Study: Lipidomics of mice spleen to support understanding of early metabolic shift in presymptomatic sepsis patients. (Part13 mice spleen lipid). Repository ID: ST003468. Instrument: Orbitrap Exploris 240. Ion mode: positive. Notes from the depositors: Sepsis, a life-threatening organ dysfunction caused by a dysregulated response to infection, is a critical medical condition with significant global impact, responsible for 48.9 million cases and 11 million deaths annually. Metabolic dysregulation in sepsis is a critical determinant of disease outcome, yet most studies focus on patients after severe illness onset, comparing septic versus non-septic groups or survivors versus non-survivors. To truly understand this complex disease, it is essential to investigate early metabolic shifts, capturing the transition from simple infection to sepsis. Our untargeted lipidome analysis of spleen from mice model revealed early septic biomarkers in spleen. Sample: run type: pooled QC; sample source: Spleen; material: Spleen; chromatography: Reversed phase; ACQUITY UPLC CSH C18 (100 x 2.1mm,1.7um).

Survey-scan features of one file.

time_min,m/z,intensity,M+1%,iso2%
3.75,227.453,2.9e6,-,-
3.76,743.240,6.5e6,-,-
3.76,268.978,6.2e6,-,-
3.76,224.063,6.1e6,-,-
3.76,729.225,5.6e6,-,-
3.76,716.229,5.3e6,-,-
3.76,503.107,2.8e6,-,-
3.76,389.112,2.4e6,-,-
3.77,651.146,5.4e6,-,-
3.77,227.449,3.4e6,-,-
3.80,762.274,2.2e6,-,-
3.81,521.118,6.5e6,-,-
3.81,633.151,4.2e6,57,-
3.81,762.180,3.2e6,-,-
3.81,670.241,2.1e6,60,-
3.81,735.242,1.9e6,-,-
3.82,656.227,4.5e6,-,-
3.82,649.123,1.6e6,-,-
3.82,573.426,1.4e6,-,-
3.82,555.176,1.2e6,-,-
3.84,852.231,1.2e6,-,-
3.84,853.231,1.1e6,-,-
3.86,572.423,3.1e6,-,-
3.86,717.230,2.9e6,-,-
3.86,499.333,1.5e6,34,-
3.86,719.229,8.3e5,-,-
3.86,537.149,5.0e5,-,-
3.87,354.409,2.0e6,38,-
3.87,612.165,1.2e6,-,-
3.87,613.166,9.3e5,61,-
3.89,669.156,2.1e6,-,-
3.89,670.154,2.0e6,-,-
3.89,554.176,1.9e6,-,-
3.89,709.145,1.5e6,68,54
3.89,671.154,1.5e6,42,-
3.89,748.237,8.4e5,-,-
3.89,492.193,7.5e5,-,-
3.90,840.157,5.4e5,57,66
3.93,675.677,5.7e5,-,-
3.94,340.394,3.5e6,24,-
3.94,338.342,2.8e6,24,-
3.94,860.544,1.3e6,56,21
3.94,582.171,8.8e5,51,38
3.94,560.423,5.1e5,41,-
3.95,653.123,6.6e5,-,-
3.95,522.204,6.4e5,42,-
3.95,709.168,5.9e5,-,-
3.95,654.125,5.4e5,61,-
3.97,744.224,3.6e6,67,52
3.97,716.193,1.9e6,69,48
3.97,730.209,5.4e5,-,-
4.01,613.165,8.7e5,58,23
4.02,612.165,1.2e6,-,-
4.03,836.253,1.5e6,72,61
4.03,419.316,7.7e5,-,-
4.03,808.222,7.7e5,80,57
4.03,702.276,5.5e5,54,55
4.03,785.146,5.0e5,-,-
4.03,928.229,4.9e5,-,-
4.04,593.158,3.5e6,57,35
4.04,780.190,1.7e6,69,56
4.04,513.349,1.4e6,33,-
4.04,805.120,9.9e5,72,84
4.04,611.168,7.1e5,-,-
4.04,878.211,5.7e5,73,74
4.05,709.148,5.8e6,63,50
4.05,746.239,5.2e6,66,54
4.05,725.121,2.5e6,65,53
4.05,586.439,2.1e6,45,12
4.05,764.181,1.3e6,44,27
4.05,840.158,8.2e5,67,65
4.05,597.115,8.1e5,51,48
4.05,896.219,6.6e5,76,80
4.05,864.195,6.1e5,74,71
4.05,868.189,5.8e5,71,61
4.05,552.160,5.3e5,55,-
4.05,731.210,4.9e5,-,-
4.06,850.179,1.1e6,80,68
4.06,579.104,4.9e5,58,-
4.07,836.544,2.2e6,52,16
4.08,538.181,2.9e6,48,32
4.08,656.226,2.6e6,51,39
4.08,909.294,7.6e5,69,41
4.08,908.293,7.5e5,-,-
4.08,880.261,6.7e5,82,82
4.08,447.099,5.5e5,46,29
4.10,600.146,8.5e5,40,-
4.10,665.286,6.7e5,58,-
4.10,398.399,6.5e5,43,-
4.11,664.286,9.2e5,-,-
4.12,684.202,6.9e5,-,-
4.12,491.053,6.6e5,-,-
4.13,505.087,6.3e6,46,33
4.13,597.138,6.1e6,40,-
4.13,445.120,5.5e6,39,25
4.13,685.186,4.6e6,-,-
4.13,744.261,4.3e6,71,50
4.13,723.143,4.2e6,67,65
4.13,707.169,3.7e6,71,46
4.13,577.127,3.2e6,50,31
4.13,489.055,2.0e6,-,-
4.13,716.228,1.1e6,-,-
4.13,490.056,1.1e6,-,-
4.13,637.184,7.3e5,-,-
4.14,758.276,5.1e6,62,48
4.14,686.188,3.8e6,69,-
4.14,355.070,2.9e6,34,-
4.14,717.231,1.0e6,73,-
4.14,727.142,7.3e5,-,-
4.14,312.326,5.2e5,-,-
4.15,203.086,1.7e6,-,-
4.15,359.028,7.3e5,-,-
4.16,299.062,6.4e6,20,13
4.16,536.165,2.4e6,39,-
4.16,579.198,1.9e6,47,62
4.16,610.240,1.7e6,-,-
4.16,628.250,1.7e6,-,-
4.16,209.102,1.6e6,-,-
4.16,601.180,1.2e6,55,-
4.17,638.270,6.8e6,51,35
4.17,617.153,3.0e6,55,55
4.17,281.053,1.6e6,-,-
4.17,623.236,1.2e6,-,-
4.17,1006.767,1.1e6,-,-
4.17,223.060,1.1e6,-,-
4.17,415.037,1.1e6,44,-
4.17,652.285,9.8e5,-,-
4.17,492.405,7.7e5,-,-
4.17,622.237,7.5e5,-,-
4.17,357.067,7.0e5,-,-
4.17,650.126,6.6e5,-,-
4.17,300.144,6.3e5,-,-
4.17,227.450,5.3e5,-,-
4.17,673.241,5.3e5,-,-
4.18,503.887,4.2e6,60,-
4.18,388.394,1.3e6,-,-
4.18,633.150,1.2e6,62,49
4.18,850.178,1.1e6,76,-
4.18,878.209,8.5e5,-,-
4.18,766.155,5.6e5,-,-
4.18,659.223,5.1e5,-,-
4.19,649.125,9.3e5,-,-
4.19,419.316,4.7e5,-,-
4.20,595.160,6.1e5,-,-
4.22,732.186,6.3e5,-,-
4.26,852.230,4.0e6,84,68
4.26,653.124,6.3e5,59,59
4.26,806.244,4.8e5,41,53
4.27,758.276,6.6e6,69,49
4.27,744.261,4.1e6,72,47
4.27,505.087,3.7e6,42,32
4.27,723.143,3.7e6,72,59
4.27,707.169,3.7e6,67,49
4.27,595.136,1.9e6,-,-
4.27,521.118,1.6e6,46,36
4.27,778.210,1.2e6,65,53
4.27,716.229,6.7e5,64,45
4.27,577.126,6.4e5,-,-
4.29,812.544,2.5e6,49,14
4.29,223.064,1.0e6,-,-
4.30,795.517,6.7e5,44,-
4.31,538.181,1.7e6,50,35
4.32,656.190,6.8e5,-,-
4.32,600.147,5.3e5,53,-
4.34,598.149,1.3e6,-,-
4.34,599.149,8.3e5,-,-
4.35,926.249,1.0e6,89,95
4.35,224.128,8.6e5,-,-
4.36,852.178,1.0e6,-,-
4.36,856.511,5.6e5,44,-
4.37,726.531,2.5e6,52,19
4.37,670.468,1.7e6,53,-
4.37,838.559,6.1e5,52,-
4.38,714.250,3.6e6,64,51
4.38,878.210,8.4e5,82,78
4.38,864.195,6.6e5,-,-
4.38,865.195,5.9e5,78,41
4.38,843.077,5.1e5,82,64
4.39,429.089,1.8e6,36,20
4.39,850.179,1.2e6,81,-
4.39,788.195,1.1e6,-,-
4.39,698.499,5.0e5,-,-
4.39,853.178,4.9e5,65,-
4.40,804.227,3.7e6,77,62
4.40,313.114,6.0e5,-,-
4.41,727.143,5.6e6,67,58
4.41,783.110,4.7e6,75,71
4.41,852.230,3.5e6,75,66
4.41,818.243,2.9e6,69,56
4.41,503.887,1.4e6,62,-
4.41,789.196,9.8e5,-,-
4.41,708.169,9.0e5,-,-
4.41,1006.767,6.2e5,60,-
4.41,776.195,5.0e5,-,-
4.42,808.224,2.0e6,78,59
4.42,822.237,1.1e6,61,47
4.42,767.135,1.0e6,71,67
4.42,711.111,5.2e5,66,-
4.42,734.242,5.1e5,46,-
4.43,836.253,4.9e6,74,63
